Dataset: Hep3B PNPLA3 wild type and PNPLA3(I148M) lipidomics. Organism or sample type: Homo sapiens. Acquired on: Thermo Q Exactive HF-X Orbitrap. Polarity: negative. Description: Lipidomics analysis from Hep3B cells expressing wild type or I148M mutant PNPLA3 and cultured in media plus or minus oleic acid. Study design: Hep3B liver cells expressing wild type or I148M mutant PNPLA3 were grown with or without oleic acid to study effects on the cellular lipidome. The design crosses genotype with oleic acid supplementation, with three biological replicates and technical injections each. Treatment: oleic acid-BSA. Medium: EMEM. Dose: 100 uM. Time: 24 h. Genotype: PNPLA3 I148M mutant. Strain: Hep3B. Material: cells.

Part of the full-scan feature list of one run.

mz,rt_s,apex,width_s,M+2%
725.642,428,3.1e5,66,-
735.582,428,2.5e5,78,38
839.618,428,1.7e5,10,-
520.910,428,1.4e5,12,-
715.613,428,9.6e4,46,-
283.264,428,8.6e4,9,-
514.893,428,8.2e4,11,-
214.431,428,5.8e4,14,-
452.923,428,5.5e4,60,-
300.975,428,5.4e4,11,-
409.205,428,5.0e4,9,-
789.529,428,4.6e4,8,-
362.942,428,3.8e4,19,-
309.280,429,1.6e5,7,-
446.906,429,1.0e5,10,-
316.948,429,1.0e5,36,-
368.961,429,7.0e4,12,-
383.190,429,6.4e4,10,-
582.881,429,6.0e4,13,-
588.898,429,4.6e4,11,-
593.406,437,6.5e4,8,-
691.504,444,5.1e4,11,-
1045.066,444,4.1e4,30,-
765.471,445,4.0e4,6,-
933.490,449,2.1e5,5,20
841.627,449,1.1e5,8,-
1001.478,449,1.0e5,4,-
214.429,449,7.4e4,5,-
840.621,449,6.1e4,26,-
430.069,449,4.8e4,8,-
227.981,449,4.3e4,7,-
795.636,450,8.7e4,7,-
816.607,450,5.7e4,8,-
227.092,450,4.4e4,15,-
1069.465,451,3.6e4,11,-
650.441,454,6.9e4,14,-
562.388,455,2.0e5,7,8
717.519,455,1.3e5,12,-
818.556,460,5.9e4,13,-
536.372,465,1.8e5,7,7
867.519,472,3.5e5,6,20
885.490,475,3.7e4,6,-
843.518,476,1.5e5,7,-
767.487,479,4.1e4,15,-
776.500,484,1.5e5,7,15
705.519,488,1.2e5,12,-
743.488,489,7.9e4,14,-
792.540,491,4.5e4,35,-
837.529,492,4.7e4,9,-
1243.716,492,4.2e4,5,-
829.488,493,4.8e4,6,-
805.503,495,1.8e5,8,12
843.519,497,3.4e5,8,18
766.525,499,4.7e4,12,-
842.556,500,5.9e4,17,-
735.530,502,3.7e4,12,-
818.556,503,4.8e4,15,-
763.561,504,1.6e5,13,12
820.571,504,1.1e5,12,16
690.451,504,7.1e4,7,23
868.570,504,3.8e4,27,-
381.337,505,2.9e5,5,-
1082.648,505,5.3e4,6,-
862.583,505,3.9e4,18,-
1269.731,506,1.7e5,5,20
731.535,508,8.7e4,23,-
780.519,508,5.3e4,11,-
520.377,510,1.5e5,9,-
831.518,510,4.1e4,9,-
769.504,511,2.7e5,8,14
855.503,512,1.8e5,6,-
1040.638,513,2.9e5,6,28
920.596,513,6.2e4,6,-
355.322,513,4.7e4,6,-
797.518,514,5.5e4,28,-
761.545,517,2.2e5,8,-
411.384,517,3.8e4,41,-
805.488,518,1.6e5,6,-
869.534,522,2.4e5,7,22
901.545,523,6.6e4,7,-
297.059,524,4.9e4,45,-
594.436,524,3.8e4,4,-
899.529,525,7.0e4,4,-
348.954,525,6.2e4,26,-
861.490,525,4.1e4,8,-
228.905,526,3.4e5,104,-
666.451,526,1.5e5,7,-
691.555,526,8.1e4,21,-
359.071,526,4.1e4,22,-
212.910,527,2.1e5,109,-
1020.648,527,6.5e4,5,-
232.986,528,1.8e5,40,-
734.476,528,1.5e5,8,-
221.878,528,5.7e4,72,-
329.033,528,1.7e5,107,-
718.574,528,1.5e5,24,-
771.578,528,1.5e5,13,-
815.562,528,1.3e5,25,-
220.877,529,1.1e5,115,-
368.961,529,8.3e4,18,-
280.983,529,4.7e4,13,-
286.027,529,4.6e4,12,-
845.533,529,4.5e4,11,-
229.905,529,4.3e4,58,-
271.016,530,2.9e5,74,-
294.950,530,9.0e4,85,-
610.445,530,7.7e4,20,-
401.083,531,3.9e4,13,-
249.964,533,2.8e5,75,-
719.489,533,2.6e5,6,-
407.169,533,1.3e5,11,-
1153.436,533,7.2e4,8,-
811.582,535,2.6e5,12,-
904.600,535,1.5e5,9,-
829.592,535,1.4e5,9,-
743.488,535,1.1e5,12,-
1018.466,535,7.4e4,7,-
233.930,535,7.4e4,16,-
1085.450,535,7.4e4,12,-
791.613,535,6.3e4,8,-
297.243,535,5.7e4,23,-
749.602,536,3.0e5,14,-
214.425,536,2.0e5,5,-
1023.480,536,2.0e5,8,-
839.619,536,1.6e5,12,-
841.628,536,1.5e5,10,-
743.595,536,1.5e5,7,-
797.600,536,1.1e5,12,-
1091.467,536,1.0e5,8,-
204.880,536,1.0e5,7,-
819.096,536,9.1e4,9,-
895.550,536,8.4e4,7,-
236.930,536,7.5e4,16,-
202.939,536,6.5e4,8,-
285.207,536,5.9e4,12,-
212.999,536,5.3e4,8,-
227.092,536,4.7e4,11,-
293.176,536,3.4e5,8,-
722.544,536,2.0e5,9,-
949.475,536,1.9e5,5,-
473.282,536,1.8e5,6,-
681.615,536,1.7e5,6,-
552.464,536,1.5e5,6,-
1640.043,536,1.4e5,7,64
727.600,536,1.3e5,6,-
819.077,536,1.2e5,9,-
821.571,536,1.2e5,7,-
715.613,536,1.1e5,9,-
439.416,536,1.1e5,10,-
1494.053,536,1.1e5,7,-
736.585,536,1.1e5,20,-
812.723,536,1.1e5,7,-
481.332,536,1.0e5,9,-
819.942,536,9.9e4,7,-
204.884,536,9.7e4,7,-
826.400,536,9.1e4,7,-
264.934,536,8.1e4,72,-
764.606,536,7.7e4,13,-
467.446,536,7.3e4,9,-
455.411,536,6.6e4,11,-
204.940,536,6.1e4,12,-
302.828,536,5.5e4,21,-
212.979,537,3.3e5,116,-
214.429,537,1.9e5,15,-
1017.463,537,1.3e5,7,-
219.878,537,1.1e5,65,-
789.529,537,7.9e4,7,-
794.554,537,7.8e4,14,-
923.497,537,5.9e4,14,-
743.635,537,5.6e4,25,-
297.162,537,5.4e4,6,-
250.964,537,5.0e4,33,-
620.451,538,3.2e5,6,-
795.588,538,3.1e5,13,-
221.154,538,7.9e4,11,-
215.129,538,6.6e4,5,-
765.578,538,6.4e4,5,-
849.493,539,6.9e4,6,-
856.512,539,6.8e4,9,-
595.325,539,5.8e4,7,-
787.522,540,3.4e5,12,-
520.910,540,5.5e4,10,-
781.486,540,3.9e4,6,-
1068.659,541,5.8e4,5,-
1354.783,542,8.0e4,6,-
631.482,542,5.0e4,6,-
368.962,542,4.6e4,9,-
991.485,543,5.5e4,6,-
718.574,544,1.0e5,13,-
452.923,544,4.1e4,10,-
1289.756,544,3.7e4,6,-
857.520,545,1.3e5,8,-
815.561,545,9.4e4,9,-
446.906,545,6.7e4,13,-
348.954,545,6.2e4,41,-
218.877,545,5.3e4,75,-
691.555,546,5.5e4,7,-
314.112,547,7.1e4,49,-
869.519,548,2.0e5,6,13
806.498,548,1.4e5,9,-
514.893,548,3.9e4,43,-
1151.704,550,1.0e5,5,-
214.426,550,8.4e4,17,-
792.539,551,6.9e4,20,-
868.571,551,5.0e4,22,-
243.160,551,3.8e4,40,-
845.534,552,3.5e5,10,-
949.512,552,1.6e5,7,-
842.555,552,1.1e5,11,-
813.493,552,1.0e5,7,-
681.615,552,8.1e4,13,-
1011.482,552,7.0e4,10,-
859.531,552,4.9e4,9,-
297.162,552,4.1e4,6,-
784.520,552,4.0e4,10,-
790.486,552,3.9e4,15,-
228.994,552,3.8e4,24,-
875.507,553,1.1e5,11,-
1017.500,553,7.3e4,10,-
1147.458,553,4.1e4,10,-
701.584,554,3.0e5,29,15
749.601,554,1.9e5,16,-
863.505,554,7.4e4,7,-
943.495,554,6.9e4,16,-
735.519,554,5.2e4,7,-
769.506,555,1.3e5,8,-
1446.101,555,7.1e4,7,-
745.181,555,6.8e4,6,-
716.532,556,6.5e4,8,-
900.567,556,5.4e4,12,-
1085.487,556,4.0e4,15,-
793.503,557,4.3e4,6,-
460.118,557,3.7e4,24,-
778.515,558,3.6e5,6,25
657.499,558,1.6e5,7,-
810.532,558,9.1e4,17,-
775.618,558,4.9e4,30,-
275.076,559,6.2e4,45,-
629.442,559,4.7e4,23,-
898.561,559,2.0e5,10,-
559.400,559,7.3e4,8,-
227.981,559,4.7e4,7,-
1008.647,559,4.0e4,6,-
430.069,560,6.2e4,66,-
889.521,560,5.5e4,9,-
831.503,561,6.5e4,7,-
794.555,561,4.5e4,15,-
692.467,562,3.7e4,7,-
373.050,563,3.7e4,20,-
1287.741,564,1.0e5,7,-
940.567,565,1.1e5,6,-
907.493,565,5.4e4,8,-
916.532,565,5.4e4,11,-
1086.679,566,1.7e5,7,23
839.505,566,1.6e5,6,-
918.547,566,8.4e4,8,-
810.507,567,7.7e4,5,-
378.918,567,6.0e4,35,-
250.964,567,4.5e4,28,-
754.503,568,1.1e5,8,-
742.549,568,1.0e5,8,-
520.910,568,4.6e4,27,-
1363.036,568,3.8e4,16,-
212.999,568,3.7e4,4,-
788.524,568,3.6e4,10,-
214.429,569,7.7e4,10,-
786.531,569,4.3e4,23,-
294.951,569,3.6e4,24,-
771.566,570,2.3e5,13,16
359.071,570,5.6e4,43,-
326.188,570,4.0e4,34,-
816.501,570,1.6e5,16,-
688.493,570,1.2e5,17,-
836.546,570,1.1e5,16,-
369.337,570,5.5e4,7,-
794.567,570,5.1e4,10,-
975.523,571,1.2e5,6,-
608.451,572,7.0e4,7,-
1043.510,572,5.1e4,5,-
401.083,572,4.0e4,44,-
866.517,572,4.0e4,13,-
952.475,572,3.9e4,11,-
884.489,573,7.6e4,13,-
896.468,573,4.1e4,12,-
828.480,574,8.2e4,14,-
1080.669,574,4.4e4,7,-
540.464,574,4.2e4,8,-
661.465,574,4.1e4,15,-
834.536,575,9.4e4,6,-
706.467,575,7.5e4,10,-
666.493,575,5.7e4,7,-
721.551,576,3.5e5,11,-
869.519,576,1.7e5,5,-
316.948,576,7.9e4,41,-
820.570,576,7.3e4,11,-
733.503,576,6.4e4,5,-
710.477,577,3.5e5,7,12
564.403,577,1.9e5,7,-
660.461,577,1.1e5,17,-
783.587,577,5.0e4,16,-
212.964,577,4.7e4,24,-
486.997,577,4.7e4,8,-
232.931,578,3.8e4,16,-
723.557,579,3.7e4,10,-
818.556,580,6.5e4,20,-
874.561,581,2.8e5,14,-
978.493,581,6.7e4,4,-
730.504,581,4.5e4,10,-
953.233,581,7.3e4,5,-
1019.221,581,7.2e4,4,84
911.508,581,4.5e4,5,-
813.544,581,3.9e4,5,-
854.496,582,8.8e4,8,-
922.483,582,5.5e4,5,-
821.577,582,4.5e4,6,-
951.235,583,7.8e4,5,-
1038.659,584,5.5e4,6,-
780.518,585,2.1e5,6,-
993.493,585,1.4e5,5,-
344.979,585,8.4e4,24,-
1061.479,585,8.1e4,5,-
239.092,585,6.2e4,7,-
987.475,585,6.1e4,5,-
329.233,585,5.2e4,8,-
1339.734,586,2.9e5,7,23
573.416,586,1.8e5,7,-
765.576,586,1.5e5,9,-
455.411,586,8.3e4,10,-
804.481,586,7.4e4,6,-
786.507,587,3.5e5,9,-
1225.740,587,2.3e5,6,-
893.535,587,8.9e4,9,-
863.509,587,4.8e4,6,-
693.471,588,1.2e5,6,-
297.162,588,4.1e4,10,-
686.477,589,3.4e5,8,-
207.088,589,9.8e4,19,-
248.953,589,6.7e4,5,-
794.557,589,5.7e4,6,-
842.517,590,2.6e5,24,-
812.585,590,1.3e5,15,-
715.512,590,1.0e5,17,-
803.545,590,6.8e4,6,-
819.518,591,2.5e5,7,-
883.039,591,1.7e5,4,-
221.154,591,8.0e4,13,-
681.615,591,8.0e4,12,-
891.235,592,2.2e5,7,-
1790.052,592,1.7e5,4,66
727.600,592,1.5e5,9,-
729.614,592,1.3e5,8,-
892.255,592,1.2e5,5,-
220.883,592,1.1e5,8,-
900.576,592,1.0e5,22,-
221.135,592,8.9e4,5,-
1013.492,593,3.4e5,6,-
884.436,593,2.5e5,5,-
473.282,593,2.2e5,15,-
875.933,593,2.1e5,6,-
1613.063,593,1.9e5,6,-
1087.495,593,1.9e5,9,-
1081.479,593,1.8e5,8,-
222.878,593,1.7e5,164,-
214.423,593,1.5e5,12,-
1572.083,593,1.4e5,7,-
839.619,593,1.3e5,5,-
876.919,593,1.1e5,5,-
901.506,593,1.1e5,9,-
910.504,593,1.0e5,22,-
302.829,593,9.8e4,8,-
313.238,593,8.4e4,13,-
294.179,593,7.4e4,14,-
214.428,594,2.2e5,8,-
860.590,594,2.0e5,9,-
764.524,594,1.6e5,11,-
743.595,594,1.3e5,5,-
968.503,594,1.2e5,7,-
1149.465,594,9.7e4,8,-
967.496,594,8.8e4,7,-
482.336,594,8.7e4,7,-
743.634,594,8.7e4,14,-
714.508,595,2.1e5,23,-
846.529,595,1.6e5,13,-
922.610,595,9.8e4,4,-
736.588,595,9.5e4,5,-
210.884,595,9.2e4,16,-
1155.481,595,8.7e4,9,-
409.311,595,5.8e4,18,-
212.881,595,5.5e4,11,-
311.223,596,6.7e4,8,-
836.544,597,1.7e5,13,-
750.520,597,9.0e4,8,-
756.518,598,7.0e4,5,-
664.477,598,6.2e4,6,-
718.482,599,3.5e5,6,-
687.480,599,1.3e5,18,-
754.464,599,5.6e4,6,-
316.948,599,5.4e4,24,-
722.501,599,5.3e4,18,-
763.561,599,2.2e5,9,-
